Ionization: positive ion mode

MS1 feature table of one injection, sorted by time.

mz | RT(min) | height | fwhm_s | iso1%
147.055 | 12.16 | 4.1e0 | 4 | -
111.522 | 12.17 | 4.4e1 | 6 | -
117.965 | 12.17 | 2.0e1 | 9 | -
352.294 | 12.18 | 8.1e0 | 3 | -
459.384 | 12.18 | 8.1e0 | 3 | -
158.013 | 12.18 | 5.1e0 | 4 | -
127.972 | 12.19 | 4.1e0 | 4 | -
371.283 | 12.20 | 3.6e1 | 8 | -
165.983 | 12.20 | 3.2e1 | 4 | -
115.971 | 12.20 | 2.9e1 | 5 | -
125.972 | 12.20 | 2.3e1 | 5 | -
261.236 | 12.21 | 1.2e1 | 4 | -
101.969 | 12.21 | 6.7e0 | 3 | -
100.953 | 12.21 | 4.1e0 | 6 | -
454.302 | 12.22 | 7.5e1 | 6 | -
508.264 | 12.23 | 4.1e0 | 4 | -
158.969 | 12.24 | 7.1e1 | 14 | -
184.989 | 12.24 | 6.1e1 | 5 | -
497.341 | 12.25 | 7.6e1 | 4 | -
186.973 | 12.25 | 4.4e1 | 5 | -
140.960 | 12.27 | 2.1e1 | 3 | -
138.979 | 12.27 | 1.1e1 | 3 | -
101.512 | 12.28 | 1.1e1 | 7 | -
184.991 | 12.29 | 5.6e1 | 2 | -
532.378 | 12.29 | 1.3e1 | 4 | -
112.964 | 12.29 | 9.1e0 | 8 | -
100.968 | 12.29 | 5.1e0 | 5 | -
182.965 | 12.30 | 5.7e1 | 3 | -
110.021 | 12.30 | 5.0e1 | 26 | -
128.956 | 12.30 | 3.9e1 | 11 | 10
196.006 | 12.30 | 1.9e1 | 4 | -
114.073 | 12.30 | 1.3e1 | 6 | -
576.418 | 12.30 | 5.1e0 | 4 | -
111.521 | 12.30 | 4.9e1 | 12 | -
141.004 | 12.30 | 2.9e1 | 7 | -
114.971 | 12.30 | 7.2e0 | 4 | -
158.020 | 12.30 | 7.2e0 | 5 | -
165.992 | 12.32 | 3.1e1 | 4 | -
102.023 | 12.32 | 7.1e0 | 3 | -
529.293 | 12.33 | 7.1e0 | 4 | -
146.984 | 12.33 | 4.3e0 | 4 | -
113.968 | 12.34 | 5.6e1 | 6 | -
143.967 | 12.34 | 4.7e1 | 4 | -
156.997 | 12.34 | 1.0e1 | 5 | -
108.516 | 12.34 | 5.1e0 | 3 | -
286.915 | 12.35 | 5.8e0 | 4 | -
415.193 | 12.35 | 5.1e0 | 4 | -
137.968 | 12.35 | 2.3e1 | 12 | -
178.995 | 12.35 | 1.7e1 | 7 | -
109.026 | 12.35 | 5.6e0 | 5 | -
125.966 | 12.37 | 1.7e1 | 4 | -
117.973 | 12.37 | 7.7e0 | 5 | -
101.067 | 12.38 | 1.6e1 | 4 | -
393.233 | 12.38 | 5.1e0 | 3 | -
158.964 | 12.39 | 5.7e1 | 4 | -
165.988 | 12.39 | 3.5e1 | 3 | -
112.518 | 12.39 | 3.0e1 | 20 | -
147.965 | 12.39 | 6.1e0 | 5 | -
139.030 | 12.39 | 5.1e0 | 4 | -
366.382 | 12.39 | 5.1e0 | 3 | -
154.981 | 12.40 | 4.2e1 | 5 | -
224.002 | 12.40 | 3.3e1 | 3 | -
112.961 | 12.41 | 8.1e0 | 5 | -
109.965 | 12.41 | 7.1e0 | 4 | -
243.910 | 12.42 | 1.5e1 | 4 | -
100.014 | 12.43 | 1.7e1 | 5 | -
138.978 | 12.43 | 1.6e1 | 9 | -
144.984 | 12.43 | 1.5e1 | 4 | -
184.991 | 12.45 | 5.7e1 | 8 | -
149.986 | 12.45 | 1.5e1 | 7 | -
225.000 | 12.45 | 7.1e0 | 5 | -
111.524 | 12.46 | 5.1e1 | 4 | -
101.501 | 12.46 | 5.1e0 | 3 | -
143.964 | 12.46 | 5.2e1 | 4 | -
128.958 | 12.46 | 3.2e1 | 7 | -
142.995 | 12.47 | 1.8e1 | 7 | -
149.026 | 12.47 | 1.6e1 | 5 | -
113.520 | 12.47 | 8.1e0 | 5 | -
130.972 | 12.48 | 1.8e1 | 4 | -
187.977 | 12.48 | 5.2e0 | 6 | -
182.972 | 12.50 | 7.8e1 | 12 | -
145.957 | 12.50 | 2.7e1 | 8 | -
102.030 | 12.50 | 6.1e0 | 5 | -
158.003 | 12.50 | 5.1e0 | 5 | -
556.451 | 12.51 | 1.3e1 | 5 | -
126.973 | 12.52 | 1.5e1 | 4 | -
110.517 | 12.52 | 8.1e0 | 8 | -
114.510 | 12.52 | 3.5e0 | 5 | -
111.522 | 12.52 | 5.9e1 | 18 | -
113.016 | 12.52 | 3.4e1 | 3 | -
523.358 | 12.52 | 2.5e1 | 3 | -
178.993 | 12.52 | 1.7e1 | 8 | -
114.076 | 12.52 | 1.2e1 | 4 | -
579.288 | 12.52 | 1.1e1 | 4 | -
102.511 | 12.52 | 8.4e0 | 4 | -
108.963 | 12.53 | 1.5e1 | 4 | -
114.014 | 12.53 | 1.0e1 | 5 | -
101.076 | 12.54 | 1.7e1 | 4 | -
110.894 | 12.54 | 3.0e0 | 4 | -
282.909 | 12.55 | 8.1e0 | 3 | -
